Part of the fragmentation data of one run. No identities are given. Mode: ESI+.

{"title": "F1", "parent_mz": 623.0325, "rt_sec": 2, "mz_array": [245.9331, 269.9352, 290.9308, 331.9564, 351.9598, 373.9654, 393.9727, 413.9749, 415.9760, 455.9847, 457.9867, 475.9959, 477.9907, 478.9911, 540.0076, 541.0074, 558.0187, 623.0308], "intensity_array": [6, 6, 7, 8, 6, 6, 18, 9, 14, 15, 7, 12, 29, 7, 75, 10, 21, 100]}

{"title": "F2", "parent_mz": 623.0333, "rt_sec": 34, "mz_array": [289.9447, 329.9596, 331.9544, 351.9626, 373.9625, 393.9705, 411.9782, 413.9760, 415.9761, 434.9700, 455.9857, 457.9783, 475.9899, 477.9890, 540.0078, 541.0080, 558.0143, 623.0338], "intensity_array": [6, 10, 7, 12, 11, 19, 7, 14, 14, 7, 22, 11, 22, 35, 89, 15, 39, 100]}

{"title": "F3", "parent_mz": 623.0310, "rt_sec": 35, "mz_array": [247.9290, 289.9389, 331.9532, 333.9460, 351.9603, 352.9424, 373.9535, 393.9691, 413.9749, 415.9735, 455.9886, 475.9925, 476.9944, 477.9899, 540.0075, 541.0100, 558.0173, 623.0305], "intensity_array": [7, 8, 18, 7, 6, 11, 8, 15, 10, 18, 7, 14, 7, 41, 100, 13, 37, 97]}

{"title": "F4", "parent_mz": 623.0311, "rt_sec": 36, "mz_array": [125.9906, 288.9289, 289.9440, 291.9364, 331.9548, 351.9596, 393.9702, 395.9633, 413.9840, 415.9717, 455.9911, 457.9813, 475.9947, 477.9879, 540.0040, 541.0049, 558.0169, 623.0303], "intensity_array": [8, 7, 7, 7, 7, 12, 23, 7, 11, 13, 8, 7, 19, 31, 92, 13, 19, 100]}

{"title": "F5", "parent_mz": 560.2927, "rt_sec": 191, "mz_array": [86.0943, 141.1014, 158.0948, 171.1130, 190.9725, 215.1430, 216.0962, 239.1754, 241.0786, 243.1457, 256.2031, 257.1968, 259.0925, 260.0958, 277.1029, 326.0746, 385.2528, 445.2384], "intensity_array": [41, 19, 20, 24, 18, 17, 19, 26, 67, 32, 16, 21, 100, 32, 22, 20, 28, 17]}

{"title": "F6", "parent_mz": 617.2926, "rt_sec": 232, "mz_array": [103.0575, 115.0882, 157.0590, 227.1751, 229.1524, 249.0025, 269.9367, 271.1661, 274.9239, 288.9348, 291.9840, 302.0525, 428.2556, 455.9893, 457.9826, 477.9886, 540.0098, 558.0113], "intensity_array": [29, 24, 23, 24, 100, 28, 23, 23, 24, 23, 23, 25, 23, 31, 32, 45, 57, 30]}

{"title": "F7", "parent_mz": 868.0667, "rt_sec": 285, "mz_array": [113.0731, 194.9678, 213.9909, 247.0463, 247.7241, 248.0502, 279.1189, 401.0049, 420.9027, 492.9476, 562.9999, 609.1763, 616.9728, 644.0126, 644.6812, 645.0156, 755.1025, 792.3909], "intensity_array": [10, 11, 12, 100, 11, 10, 13, 11, 11, 10, 10, 10, 11, 41, 14, 20, 14, 14]}

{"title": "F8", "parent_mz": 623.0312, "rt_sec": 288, "mz_array": [208.9613, 268.9878, 289.9427, 331.9549, 351.9623, 353.9514, 393.9689, 413.9789, 455.9880, 475.9981, 477.9875, 478.9874, 495.9955, 540.0087, 541.0085, 558.0156, 559.0217, 623.0328], "intensity_array": [10, 9, 12, 11, 9, 13, 19, 12, 19, 21, 36, 8, 8, 100, 15, 17, 9, 71]}

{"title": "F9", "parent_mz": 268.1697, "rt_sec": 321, "mz_array": [90.9387, 111.0469, 120.0455, 130.0659, 136.9248, 158.0604, 159.0694, 160.0705, 170.0994, 172.0764, 173.0795, 182.0962, 183.0690, 184.0764, 186.0949, 198.0902, 199.1008, 212.1053], "intensity_array": [8, 9, 15, 21, 9, 8, 100, 9, 8, 22, 17, 9, 22, 33, 9, 28, 11, 12]}

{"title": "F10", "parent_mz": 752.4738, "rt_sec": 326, "mz_array": [129.0510, 164.9330, 177.0073, 232.0852, 236.0113, 236.1426, 244.8232, 265.3286, 266.1504, 267.1545, 284.1607, 284.8976, 307.1838, 394.2351, 509.3169, 510.2979, 550.9810, 576.9293], "intensity_array": [14, 12, 10, 12, 11, 10, 11, 10, 100, 19, 22, 11, 11, 13, 17, 10, 10, 11]}

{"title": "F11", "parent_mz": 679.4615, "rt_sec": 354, "mz_array": [117.0973, 326.2288, 341.2039, 342.2475, 345.0666, 359.2037, 365.1659, 383.1835, 409.2601, 419.0134, 439.3310, 477.1140, 513.0413, 542.9711, 548.5159, 617.2210, 659.2956, 679.4605], "intensity_array": [10, 13, 13, 8, 11, 10, 9, 12, 8, 10, 12, 14, 10, 11, 10, 8, 9, 100]}

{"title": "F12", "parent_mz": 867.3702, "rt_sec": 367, "mz_array": [119.0931, 137.0557, 150.0632, 169.2083, 197.0857, 206.9057, 314.9526, 360.0058, 416.2094, 437.1916, 438.1978, 453.1677, 453.2679, 454.1707, 455.1646, 456.1626, 519.5670, 851.9915], "intensity_array": [3, 3, 4, 4, 3, 3, 3, 4, 3, 5, 8, 100, 4, 36, 18, 10, 4, 3]}

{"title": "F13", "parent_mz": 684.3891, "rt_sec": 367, "mz_array": [157.0164, 164.0048, 198.0945, 204.8463, 238.9948, 257.1195, 268.9640, 270.1849, 286.1838, 298.8132, 318.8630, 323.8770, 383.0348, 437.1915, 445.0652, 466.8562, 596.2729, 680.4859], "intensity_array": [11, 9, 11, 9, 13, 9, 9, 100, 9, 11, 14, 12, 10, 32, 14, 10, 9, 10]}

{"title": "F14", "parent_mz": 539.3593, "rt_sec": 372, "mz_array": [97.0609, 128.9041, 171.1168, 182.0624, 187.0938, 207.0201, 235.0104, 242.1954, 264.9075, 265.9406, 270.1844, 270.2859, 271.1882, 272.2006, 273.2029, 277.9941, 294.1889, 355.0893], "intensity_array": [2, 2, 2, 2, 2, 2, 2, 2, 2, 2, 100, 2, 16, 60, 6, 2, 2, 2]}

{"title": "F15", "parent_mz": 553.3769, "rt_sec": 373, "mz_array": [98.0957, 172.0777, 181.0847, 203.0210, 209.8326, 232.2272, 237.0199, 270.1845, 271.1859, 272.2013, 273.2020, 281.8788, 283.8748, 284.2001, 285.2045, 352.9238, 449.9812, 531.1400], "intensity_array": [7, 6, 5, 6, 8, 5, 5, 20, 7, 45, 15, 7, 8, 100, 35, 6, 6, 5]}

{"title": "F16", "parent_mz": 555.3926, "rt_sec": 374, "mz_array": [123.1160, 149.0131, 159.0706, 164.9303, 169.0971, 198.9684, 237.1055, 245.0997, 270.1866, 271.1874, 272.2016, 273.2066, 284.1996, 285.2052, 288.0971, 288.1964, 335.1167, 515.1856], "intensity_array": [12, 14, 12, 10, 10, 11, 10, 14, 25, 18, 71, 12, 100, 28, 10, 44, 10, 12]}

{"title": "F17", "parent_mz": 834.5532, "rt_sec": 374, "mz_array": [115.0454, 127.0869, 184.0756, 246.9799, 272.2013, 288.1959, 292.1638, 293.1709, 294.1817, 295.1852, 296.1847, 299.1673, 343.1262, 482.1194, 562.3491, 565.3776, 623.1553, 656.0977], "intensity_array": [8, 8, 17, 8, 24, 13, 25, 8, 100, 14, 9, 9, 11, 8, 9, 15, 8, 9]}

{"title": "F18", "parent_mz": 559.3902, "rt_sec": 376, "mz_array": [123.1140, 220.9415, 269.1665, 270.1847, 271.1853, 272.0606, 272.2001, 273.2060, 273.2422, 274.2026, 288.1953, 291.1558, 292.1665, 294.1722, 307.2187, 407.2635, 453.1754, 486.9246], "intensity_array": [9, 9, 10, 63, 12, 11, 100, 30, 11, 11, 90, 11, 21, 11, 10, 12, 9, 9]}

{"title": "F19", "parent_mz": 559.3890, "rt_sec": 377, "mz_array": [149.0302, 175.0791, 180.1284, 270.1817, 272.2001, 273.2047, 281.2252, 286.1940, 286.2849, 288.1956, 288.2538, 289.1986, 290.2099, 294.2231, 310.1802, 320.9289, 368.1877, 478.1863], "intensity_array": [11, 10, 12, 25, 100, 24, 10, 14, 10, 57, 15, 10, 10, 10, 10, 11, 10, 10]}

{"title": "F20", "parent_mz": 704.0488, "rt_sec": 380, "mz_array": [104.1074, 177.1155, 184.0733, 184.1131, 252.0763, 282.2861, 331.1871, 497.1891, 499.1946, 563.5028, 564.5126, 590.8582, 619.2708, 621.0281, 644.0089, 645.0099, 660.2488, 667.2976], "intensity_array": [24, 14, 100, 23, 14, 17, 17, 16, 14, 22, 14, 20, 16, 23, 63, 15, 20, 15]}

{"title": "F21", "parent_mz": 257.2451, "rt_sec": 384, "mz_array": [101.9826, 105.0344, 118.0617, 120.0430, 130.0639, 130.0781, 146.0596, 147.0693, 155.0102, 160.0424, 162.0580, 164.9302, 175.0626, 183.0132, 186.0538, 186.0755, 188.0732, 200.1084], "intensity_array": [18, 17, 14, 13, 11, 17, 31, 29, 18, 15, 11, 19, 100, 12, 15, 16, 18, 11]}

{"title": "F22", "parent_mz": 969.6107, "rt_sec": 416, "mz_array": [189.1469, 313.2335, 319.2209, 355.1793, 382.2611, 527.2941, 594.4056, 604.7931, 641.1831, 671.3438, 673.3772, 673.4778, 674.3785, 675.3857, 690.3431, 696.3888, 734.0245, 840.1384], "intensity_array": [8, 7, 13, 8, 9, 7, 8, 7, 9, 7, 100, 8, 45, 16, 7, 7, 7, 8]}

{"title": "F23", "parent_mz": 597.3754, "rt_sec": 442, "mz_array": [150.0317, 157.1810, 218.9955, 237.0353, 242.2823, 284.1565, 287.1433, 301.1387, 317.2104, 319.2238, 320.2278, 321.2334, 321.2674, 371.2047, 472.7120, 499.2263, 513.2206, 595.3801], "intensity_array": [4, 5, 4, 4, 4, 4, 4, 20, 7, 100, 27, 6, 4, 4, 4, 4, 4, 9]}

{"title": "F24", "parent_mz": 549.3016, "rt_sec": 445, "mz_array": [165.0886, 170.9713, 207.1402, 233.1079, 251.1261, 252.1774, 278.2461, 291.2402, 309.9595, 315.1785, 319.2238, 341.1989, 379.1271, 379.1684, 380.1719, 458.0119, 529.3776, 549.3096], "intensity_array": [11, 10, 8, 8, 12, 8, 10, 9, 10, 9, 9, 9, 10, 100, 13, 8, 10, 11]}

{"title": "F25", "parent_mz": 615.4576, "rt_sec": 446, "mz_array": [123.1117, 146.9601, 185.1006, 216.9146, 227.1989, 303.2280, 319.2226, 320.2245, 322.2392, 335.2442, 353.1965, 378.9337, 379.1543, 380.1846, 385.1504, 436.8213, 613.3215, 613.3669], "intensity_array": [10, 12, 13, 10, 11, 10, 100, 18, 13, 12, 10, 12, 11, 10, 11, 12, 10, 10]}

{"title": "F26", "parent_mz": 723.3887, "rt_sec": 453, "mz_array": [177.0136, 184.0773, 204.0905, 263.0474, 310.3169, 314.1280, 458.1357, 489.2740, 525.2294, 526.2328, 543.5046, 553.2588, 555.2775, 579.5276, 580.5349, 581.5364, 721.0175, 723.3855], "intensity_array": [20, 28, 14, 13, 13, 12, 11, 12, 100, 32, 13, 29, 15, 15, 12, 13, 13, 43]}

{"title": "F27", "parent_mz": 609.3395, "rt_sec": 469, "mz_array": [95.0852, 137.1014, 142.9465, 161.0121, 181.1329, 227.0371, 229.1176, 257.1292, 311.2524, 316.1287, 322.2264, 347.2629, 360.9949, 429.7993, 463.2512, 467.3720, 607.5634, 609.3400], "intensity_array": [11, 8, 8, 9, 10, 8, 8, 12, 9, 8, 9, 9, 10, 13, 8, 8, 8, 100]}

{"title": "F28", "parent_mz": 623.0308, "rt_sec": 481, "mz_array": [123.9936, 267.9333, 287.9485, 329.9598, 331.9585, 373.9724, 393.9708, 395.9657, 413.9761, 415.9659, 455.9947, 457.9815, 477.9868, 540.0081, 541.0047, 558.0190, 602.0195, 623.0317], "intensity_array": [8, 8, 8, 9, 13, 9, 15, 8, 18, 10, 10, 8, 18, 82, 26, 26, 8, 100]}

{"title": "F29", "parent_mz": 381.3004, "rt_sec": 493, "mz_array": [109.1059, 129.0668, 137.0107, 142.0544, 159.0697, 160.0741, 172.0760, 173.0816, 186.0908, 186.8112, 198.0919, 202.0960, 214.1219, 228.1389, 269.1651, 300.2240, 379.3111, 381.2953], "intensity_array": [21, 18, 17, 20, 82, 17, 100, 39, 55, 19, 22, 22, 18, 44, 18, 17, 39, 73]}

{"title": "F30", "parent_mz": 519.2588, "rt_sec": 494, "mz_array": [111.1180, 117.0907, 150.0025, 184.0744, 185.0250, 305.0447, 307.1070, 344.3095, 348.8912, 363.1729, 364.1761, 372.1539, 419.2325, 471.1099, 485.3158, 491.3163, 491.8232, 519.2604], "intensity_array": [10, 13, 9, 13, 11, 9, 11, 10, 11, 19, 14, 11, 9, 16, 9, 13, 11, 100]}

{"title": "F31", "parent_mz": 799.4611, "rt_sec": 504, "mz_array": [80.9453, 86.0969, 100.0865, 121.0274, 142.9456, 184.0738, 225.0885, 353.2667, 354.2686, 397.3632, 467.1960, 535.2578, 536.3805, 621.1179, 661.6174, 739.5394, 785.6406, 797.2335], "intensity_array": [12, 14, 13, 20, 14, 31, 14, 100, 21, 10, 13, 12, 10, 11, 26, 11, 13, 12]}

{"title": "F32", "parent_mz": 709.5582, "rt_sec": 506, "mz_array": [103.0635, 109.0282, 115.0753, 141.1648, 148.1046, 184.0763, 186.0512, 186.0729, 274.1595, 319.1791, 349.0099, 353.2650, 354.2711, 355.2740, 356.0416, 379.2811, 380.2847, 381.2862], "intensity_array": [5, 4, 5, 5, 6, 10, 6, 6, 5, 5, 5, 94, 21, 8, 5, 100, 33, 8]}

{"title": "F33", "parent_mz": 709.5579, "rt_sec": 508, "mz_array": [90.0442, 101.9486, 178.0057, 184.0728, 185.0764, 226.9564, 308.2822, 316.9741, 349.2082, 350.2590, 353.2652, 354.2694, 379.2823, 380.2888, 380.3709, 381.2842, 383.0508, 578.3672], "intensity_array": [5, 5, 5, 9, 5, 5, 4, 5, 7, 7, 100, 27, 76, 23, 4, 6, 4, 7]}

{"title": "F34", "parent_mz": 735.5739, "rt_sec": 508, "mz_array": [129.0962, 184.0731, 186.0784, 191.0299, 204.0904, 274.0971, 290.1254, 325.2704, 349.2126, 357.1382, 379.2817, 380.2861, 381.2914, 382.3041, 457.7655, 482.0282, 543.3643, 620.0682], "intensity_array": [6, 39, 4, 4, 4, 4, 4, 3, 5, 4, 100, 31, 7, 4, 4, 4, 4, 4]}

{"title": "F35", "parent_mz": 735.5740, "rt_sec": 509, "mz_array": [97.0629, 125.0137, 165.0964, 184.0734, 185.0795, 200.1649, 204.0847, 211.0843, 351.0406, 353.3051, 356.2068, 379.2866, 380.2879, 409.1510, 445.7914, 453.2006, 618.9252, 733.5942], "intensity_array": [12, 10, 11, 100, 10, 10, 13, 12, 10, 11, 10, 42, 10, 14, 11, 10, 11, 12]}

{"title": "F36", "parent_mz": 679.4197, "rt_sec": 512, "mz_array": [138.1277, 163.1078, 164.9179, 184.0720, 197.0750, 308.7400, 320.2247, 321.2443, 325.2119, 351.1790, 353.2686, 379.2814, 519.2646, 551.3380, 607.5122, 676.4280, 677.4004, 679.4173], "intensity_array": [11, 11, 10, 12, 10, 10, 17, 21, 19, 16, 17, 31, 13, 11, 13, 11, 15, 100]}

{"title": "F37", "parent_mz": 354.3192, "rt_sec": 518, "mz_array": [72.9374, 107.0879, 111.0761, 116.9682, 125.0001, 131.0869, 152.8770, 159.0677, 172.0739, 184.0709, 185.0900, 186.0881, 198.0952, 200.1115, 264.2658, 270.1833, 281.2654, 324.3283], "intensity_array": [13, 21, 16, 16, 18, 15, 13, 100, 14, 28, 24, 18, 16, 17, 25, 16, 14, 13]}

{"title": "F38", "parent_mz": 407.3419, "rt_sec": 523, "mz_array": [91.0504, 105.0731, 116.9616, 137.0106, 149.0253, 169.0791, 182.0786, 184.0736, 185.0703, 195.0944, 207.1660, 211.0957, 264.2699, 265.2754, 329.9621, 371.1573, 391.1581, 407.3400], "intensity_array": [8, 8, 7, 7, 8, 10, 10, 29, 6, 7, 8, 6, 18, 11, 6, 8, 9, 100]}

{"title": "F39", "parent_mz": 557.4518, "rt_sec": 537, "mz_array": [87.0420, 141.0964, 207.0431, 214.1131, 256.3171, 287.0118, 301.2116, 301.2536, 301.3168, 302.1524, 302.2134, 302.2699, 303.2113, 303.2357, 304.3298, 371.2263, 425.2124, 464.3814], "intensity_array": [7, 4, 4, 3, 4, 4, 100, 8, 4, 3, 42, 3, 11, 4, 3, 4, 4, 3]}

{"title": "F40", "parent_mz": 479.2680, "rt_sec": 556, "mz_array": [87.0456, 95.0831, 96.0879, 135.1207, 165.1600, 169.1357, 188.9526, 241.1754, 249.0930, 275.2497, 289.0863, 364.1702, 376.2794, 419.2237, 423.9993, 477.2993, 477.4339, 479.2692], "intensity_array": [13, 8, 9, 11, 13, 14, 10, 9, 11, 9, 10, 10, 11, 10, 9, 9, 9, 100]}

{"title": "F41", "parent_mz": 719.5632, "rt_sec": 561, "mz_array": [117.0907, 157.0837, 157.1165, 167.1409, 175.1310, 184.0732, 185.0767, 186.1244, 190.0611, 233.2159, 239.2369, 282.2769, 283.2847, 306.1670, 577.5175, 578.5112, 579.5270, 597.3852], "intensity_array": [6, 6, 7, 6, 6, 100, 9, 7, 12, 6, 11, 9, 8, 6, 37, 11, 19, 6]}

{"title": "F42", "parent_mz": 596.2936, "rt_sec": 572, "mz_array": [155.1093, 183.0993, 184.9114, 225.0436, 256.2629, 310.3131, 311.2890, 311.3198, 313.3109, 327.3474, 403.2054, 413.8364, 425.3475, 497.2831, 503.5079, 537.3037, 538.3102, 596.2962], "intensity_array": [12, 12, 12, 12, 13, 22, 14, 13, 14, 15, 16, 12, 14, 14, 12, 22, 24, 100]}

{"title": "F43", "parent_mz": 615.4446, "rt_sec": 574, "mz_array": [87.0417, 101.0672, 121.0623, 158.9904, 165.1116, 201.1249, 249.1591, 283.2589, 297.3032, 313.3024, 379.2509, 415.1354, 426.9273, 574.3007, 588.5943, 611.8838, 613.6268, 615.4456], "intensity_array": [12, 7, 10, 7, 10, 8, 7, 7, 8, 8, 7, 8, 8, 7, 7, 8, 8, 100]}

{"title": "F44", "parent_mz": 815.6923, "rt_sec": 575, "mz_array": [86.0986, 104.1053, 133.8964, 182.8410, 184.0724, 184.0969, 185.0746, 264.2686, 282.2764, 386.3408, 443.3639, 616.6120, 634.6048, 635.6108, 636.6100, 796.6806, 797.6571, 815.6820], "intensity_array": [5, 4, 5, 5, 100, 6, 14, 17, 6, 5, 4, 8, 6, 6, 6, 5, 5, 8]}

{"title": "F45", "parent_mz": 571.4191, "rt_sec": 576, "mz_array": [109.0965, 123.1159, 177.1128, 213.0554, 235.0529, 242.1210, 243.2017, 284.2934, 312.3226, 314.2754, 324.1200, 405.3593, 417.2140, 445.1977, 459.2801, 538.3842, 568.4089, 571.4179], "intensity_array": [14, 13, 13, 13, 15, 13, 11, 22, 15, 11, 13, 11, 13, 13, 12, 12, 13, 100]}

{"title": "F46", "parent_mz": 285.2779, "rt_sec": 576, "mz_array": [104.0488, 115.0538, 142.0635, 146.0594, 147.0673, 158.0617, 170.0573, 175.0620, 186.0555, 187.0575, 188.0701, 189.0794, 199.0887, 200.0754, 202.0862, 242.1828, 257.9678, 283.2987], "intensity_array": [7, 5, 7, 28, 24, 6, 6, 100, 49, 11, 13, 11, 6, 9, 21, 6, 6, 6]}

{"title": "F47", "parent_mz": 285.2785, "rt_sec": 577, "mz_array": [109.0973, 115.0474, 129.0733, 130.0657, 133.0535, 133.8918, 146.0599, 147.0681, 156.0786, 175.0625, 176.0660, 186.0541, 187.0584, 188.0693, 200.0708, 202.0846, 208.9349, 216.1100], "intensity_array": [8, 7, 8, 9, 7, 8, 24, 20, 7, 100, 15, 80, 14, 41, 17, 11, 9, 8]}

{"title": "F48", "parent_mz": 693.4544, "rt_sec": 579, "mz_array": [124.1172, 175.0159, 185.0708, 228.1315, 339.3878, 351.0216, 355.1379, 409.2423, 437.2164, 477.3473, 485.3678, 503.3515, 505.3481, 519.3989, 551.5013, 691.4453, 691.5110, 693.4550], "intensity_array": [10, 11, 10, 11, 12, 11, 10, 10, 14, 10, 11, 10, 34, 10, 17, 19, 47, 100]}

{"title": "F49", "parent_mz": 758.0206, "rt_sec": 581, "mz_array": [101.9485, 175.1382, 175.1634, 184.0736, 186.1244, 215.1459, 216.1512, 231.1611, 233.1722, 291.2035, 300.2137, 425.3641, 545.3724, 557.3355, 619.5707, 643.5182, 719.4434, 756.3926], "intensity_array": [15, 15, 19, 100, 31, 28, 17, 15, 17, 15, 15, 16, 20, 18, 15, 16, 15, 19]}

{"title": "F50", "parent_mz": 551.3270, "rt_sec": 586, "mz_array": [85.0963, 90.0875, 173.1590, 211.0842, 230.1206, 237.0535, 264.2648, 264.3093, 265.2635, 275.2797, 280.2658, 381.2512, 411.3853, 480.3141, 509.2291, 546.8772, 549.4288, 551.3276], "intensity_array": [11, 11, 12, 11, 11, 18, 24, 14, 12, 11, 12, 14, 11, 14, 12, 11, 18, 100]}

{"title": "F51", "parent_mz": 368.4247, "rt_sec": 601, "mz_array": [80.9471, 86.0951, 98.0938, 112.0083, 137.1434, 139.1106, 166.1300, 183.1829, 184.0745, 184.1689, 188.0769, 195.0874, 199.9541, 306.8842, 324.3262, 325.2203, 325.3315, 368.4249], "intensity_array": [12, 14, 10, 16, 11, 12, 9, 17, 9, 11, 14, 11, 10, 12, 10, 10, 10, 100]}

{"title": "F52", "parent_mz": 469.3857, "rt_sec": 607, "mz_array": [105.0713, 106.0864, 107.9702, 123.1185, 138.9021, 157.0790, 161.1007, 182.1942, 198.9688, 203.0752, 231.2472, 264.2613, 270.2538, 271.2409, 283.2661, 337.1985, 411.3135, 469.3860], "intensity_array": [13, 11, 11, 12, 10, 13, 10, 10, 10, 12, 10, 10, 13, 11, 9, 10, 10, 100]}

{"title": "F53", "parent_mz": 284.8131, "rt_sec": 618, "mz_array": [65.9505, 128.0481, 135.0771, 142.0687, 146.0605, 147.0666, 175.0635, 176.0656, 184.0811, 186.0544, 186.0835, 187.0573, 188.0719, 189.0760, 200.0697, 201.0763, 202.0852, 235.2851], "intensity_array": [11, 11, 10, 10, 26, 24, 100, 19, 11, 51, 15, 34, 22, 15, 15, 13, 13, 10]}

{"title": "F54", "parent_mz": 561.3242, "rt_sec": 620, "mz_array": [114.0709, 187.1454, 281.2941, 282.2783, 299.3054, 309.3260, 309.3788, 310.3105, 327.3319, 363.1712, 419.2349, 420.2326, 515.3140, 543.1367, 559.3906, 559.4332, 559.5140, 561.3229], "intensity_array": [13, 13, 20, 89, 44, 32, 12, 100, 13, 55, 16, 13, 15, 12, 49, 24, 32, 41]}

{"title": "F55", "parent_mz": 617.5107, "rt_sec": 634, "mz_array": [87.0439, 190.9778, 196.8656, 223.1275, 264.2805, 273.2652, 279.1491, 289.9495, 307.6997, 351.9631, 367.9249, 395.9659, 416.9891, 477.9911, 540.0118, 558.0063, 560.5232, 615.5812], "intensity_array": [38, 43, 36, 48, 41, 34, 40, 35, 35, 56, 40, 38, 36, 85, 100, 70, 36, 87]}

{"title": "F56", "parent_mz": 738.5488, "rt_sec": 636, "mz_array": [123.1141, 157.1264, 173.1201, 184.0727, 185.0781, 207.0320, 299.0657, 311.2845, 438.3398, 475.3874, 484.3185, 531.4205, 670.4130, 689.4567, 735.4706, 736.4532, 736.5024, 738.5504], "intensity_array": [7, 7, 6, 7, 7, 6, 7, 6, 7, 6, 6, 7, 7, 7, 16, 17, 11, 100]}

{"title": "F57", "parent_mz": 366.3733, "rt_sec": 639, "mz_array": [97.0590, 107.0848, 109.0968, 111.1138, 126.0561, 128.0526, 140.1065, 149.1177, 159.1261, 169.0534, 184.8846, 199.1426, 208.1058, 309.2779, 324.3620, 349.3371, 364.2849, 364.3228], "intensity_array": [70, 69, 69, 92, 84, 74, 99, 77, 100, 95, 79, 89, 69, 78, 71, 88, 86, 75]}

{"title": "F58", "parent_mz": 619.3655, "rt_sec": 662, "mz_array": [212.9159, 220.0405, 277.1623, 331.9593, 414.0135, 415.9674, 416.9714, 455.9859, 475.9878, 477.9926, 493.7811, 497.2726, 539.9997, 541.0064, 558.0225, 616.5670, 617.5648, 619.3665], "intensity_array": [14, 12, 13, 14, 12, 12, 12, 15, 23, 19, 13, 12, 55, 16, 24, 16, 13, 100]}

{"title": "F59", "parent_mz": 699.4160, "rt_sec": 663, "mz_array": [87.0502, 184.0732, 188.0797, 224.9903, 249.1627, 258.9594, 283.1825, 304.2747, 312.2988, 362.9924, 381.3023, 451.7760, 463.3588, 471.3650, 476.2979, 646.3673, 695.4669, 699.4123], "intensity_array": [8, 6, 6, 7, 9, 7, 6, 6, 8, 6, 7, 7, 6, 8, 7, 9, 6, 100]}

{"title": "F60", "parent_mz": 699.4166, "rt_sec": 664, "mz_array": [87.0440, 147.0640, 184.0694, 186.1248, 197.1170, 200.1146, 211.0933, 245.9227, 287.1741, 363.0040, 382.1065, 385.3073, 507.1375, 589.3073, 631.4892, 659.9850, 662.4028, 699.4154], "intensity_array": [8, 5, 7, 4, 5, 4, 4, 4, 4, 4, 4, 4, 4, 5, 5, 5, 5, 100]}

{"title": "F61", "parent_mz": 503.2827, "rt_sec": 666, "mz_array": [120.0757, 152.0814, 159.1183, 172.0647, 173.0230, 221.1096, 244.9784, 249.1058, 256.0020, 270.0050, 288.9480, 341.2068, 354.8534, 399.2527, 445.4008, 457.2710, 501.3329, 503.2834], "intensity_array": [11, 10, 10, 11, 15, 11, 12, 13, 11, 12, 10, 13, 16, 21, 11, 23, 14, 100]}

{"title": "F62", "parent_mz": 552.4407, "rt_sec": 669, "mz_array": [123.1159, 127.1428, 148.0946, 173.0829, 181.1674, 184.0740, 189.0154, 233.2762, 268.1693, 269.1713, 270.1820, 271.1864, 278.2590, 287.1754, 481.2550, 503.3153, 550.4182, 550.6235], "intensity_array": [15, 14, 14, 15, 20, 15, 15, 15, 43, 20, 100, 31, 14, 15, 14, 16, 15, 59]}

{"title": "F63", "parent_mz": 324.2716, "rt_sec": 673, "mz_array": [90.9747, 99.0222, 112.0251, 113.0268, 113.8822, 126.0405, 182.1539, 190.9036, 191.1097, 196.0771, 201.8532, 209.1251, 224.0222, 251.9063, 260.0128, 296.2078, 306.2195, 324.2704], "intensity_array": [9, 11, 9, 10, 9, 14, 11, 9, 9, 9, 10, 10, 9, 12, 8, 9, 8, 100]}

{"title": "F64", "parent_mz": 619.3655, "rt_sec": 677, "mz_array": [80.9470, 88.9403, 125.9891, 173.0989, 232.9155, 244.9319, 262.2506, 264.2674, 267.9425, 391.9759, 455.9951, 476.0002, 477.9931, 540.0099, 559.5223, 573.3467, 577.5402, 619.3668], "intensity_array": [17, 16, 17, 17, 19, 15, 30, 28, 26, 16, 24, 22, 33, 51, 17, 19, 19, 100]}

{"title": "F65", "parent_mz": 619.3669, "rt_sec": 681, "mz_array": [213.0759, 241.1015, 262.2544, 329.9548, 378.6667, 391.9763, 396.9746, 413.9873, 415.9757, 477.9889, 508.6595, 532.4694, 534.2966, 540.0049, 558.0148, 573.3616, 616.4990, 619.3636], "intensity_array": [18, 20, 47, 23, 19, 23, 20, 27, 23, 21, 18, 18, 23, 85, 34, 41, 29, 100]}

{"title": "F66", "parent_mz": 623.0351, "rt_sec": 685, "mz_array": [158.9682, 190.9037, 207.9883, 278.2167, 291.9377, 331.9531, 386.1895, 413.9800, 415.9724, 439.2059, 455.9948, 477.9881, 540.0087, 540.0844, 558.0187, 619.3703, 620.4027, 623.0321], "intensity_array": [25, 25, 40, 26, 28, 40, 27, 28, 31, 36, 55, 69, 100, 29, 30, 58, 74, 77]}

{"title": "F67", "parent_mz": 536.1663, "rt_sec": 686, "mz_array": [90.9785, 149.0463, 167.0538, 218.9251, 221.0834, 222.9821, 223.0623, 262.2581, 264.2678, 281.0486, 282.2765, 299.0604, 299.3050, 300.0639, 415.0361, 416.0362, 503.0984, 519.1422], "intensity_array": [16, 26, 24, 22, 20, 16, 19, 35, 28, 26, 30, 100, 23, 33, 28, 23, 17, 23]}

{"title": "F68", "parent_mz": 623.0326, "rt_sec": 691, "mz_array": [167.9953, 225.9765, 264.2705, 292.9235, 365.1693, 393.9759, 415.7395, 419.3588, 455.9788, 475.9957, 477.9879, 540.0094, 541.0056, 558.0218, 619.3739, 620.3686, 621.3782, 623.0338], "intensity_array": [19, 19, 25, 16, 15, 19, 18, 16, 30, 20, 29, 79, 18, 34, 30, 37, 17, 100]}

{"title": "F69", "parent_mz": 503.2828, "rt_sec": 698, "mz_array": [107.0836, 115.0177, 220.1293, 241.2435, 267.0992, 315.1467, 370.4070, 371.1611, 400.2250, 412.2768, 436.9749, 457.2743, 458.3119, 459.2619, 473.1396, 481.3167, 501.4625, 503.2822], "intensity_array": [13, 12, 12, 14, 11, 10, 10, 11, 12, 11, 11, 29, 10, 12, 10, 14, 10, 100]}

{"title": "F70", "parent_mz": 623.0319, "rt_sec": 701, "mz_array": [158.9624, 280.2617, 291.9399, 311.9404, 327.1325, 373.9456, 393.9712, 415.9696, 455.9819, 475.9910, 477.9910, 540.0030, 541.0088, 558.0136, 559.0243, 563.5596, 620.3607, 623.0312], "intensity_array": [24, 27, 24, 25, 21, 21, 34, 33, 30, 31, 34, 78, 49, 63, 27, 29, 45, 100]}

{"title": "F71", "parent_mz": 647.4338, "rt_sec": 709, "mz_array": [125.0981, 170.0990, 321.2564, 324.0344, 334.2185, 535.3306, 536.3370, 565.7956, 576.4916, 577.4955, 591.3958, 594.3862, 605.4158, 608.4221, 609.4229, 609.4827, 610.4205, 647.4333], "intensity_array": [12, 12, 17, 13, 13, 19, 16, 13, 30, 16, 27, 13, 12, 100, 40, 12, 12, 47]}

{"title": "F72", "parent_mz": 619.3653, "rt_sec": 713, "mz_array": [103.0675, 107.0507, 109.1028, 122.9925, 141.0892, 273.2155, 351.9608, 423.2835, 455.9863, 475.9826, 477.9921, 478.9992, 531.3093, 540.0052, 558.0090, 573.3517, 595.2781, 619.3677], "intensity_array": [17, 21, 17, 18, 21, 16, 18, 16, 34, 19, 41, 37, 18, 43, 19, 46, 18, 100]}

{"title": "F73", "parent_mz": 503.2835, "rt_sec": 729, "mz_array": [184.8925, 205.1026, 207.1346, 232.1153, 269.9986, 341.1850, 343.2259, 399.2436, 417.2567, 453.7592, 457.2773, 458.2717, 460.3038, 479.3216, 484.2478, 501.3247, 501.3741, 503.2840], "intensity_array": [13, 16, 12, 15, 12, 13, 14, 12, 16, 17, 46, 14, 12, 13, 15, 13, 14, 100]}

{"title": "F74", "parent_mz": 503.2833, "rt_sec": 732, "mz_array": [138.1042, 162.9909, 216.9119, 242.2948, 259.2056, 291.2813, 369.1193, 371.1577, 371.1845, 399.2399, 445.3217, 457.2735, 458.2885, 459.2726, 461.2215, 500.4709, 501.1916, 503.2822], "intensity_array": [16, 15, 14, 19, 13, 14, 15, 12, 13, 14, 10, 14, 33, 13, 15, 16, 16, 100]}

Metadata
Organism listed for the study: Homo sapiens
Acquired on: maXis
Preparation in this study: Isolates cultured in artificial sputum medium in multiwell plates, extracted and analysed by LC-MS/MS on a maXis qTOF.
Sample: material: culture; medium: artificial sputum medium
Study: CF Strains ASM Media
Keywords: Cystic Fibrosis, isolates, pathogen
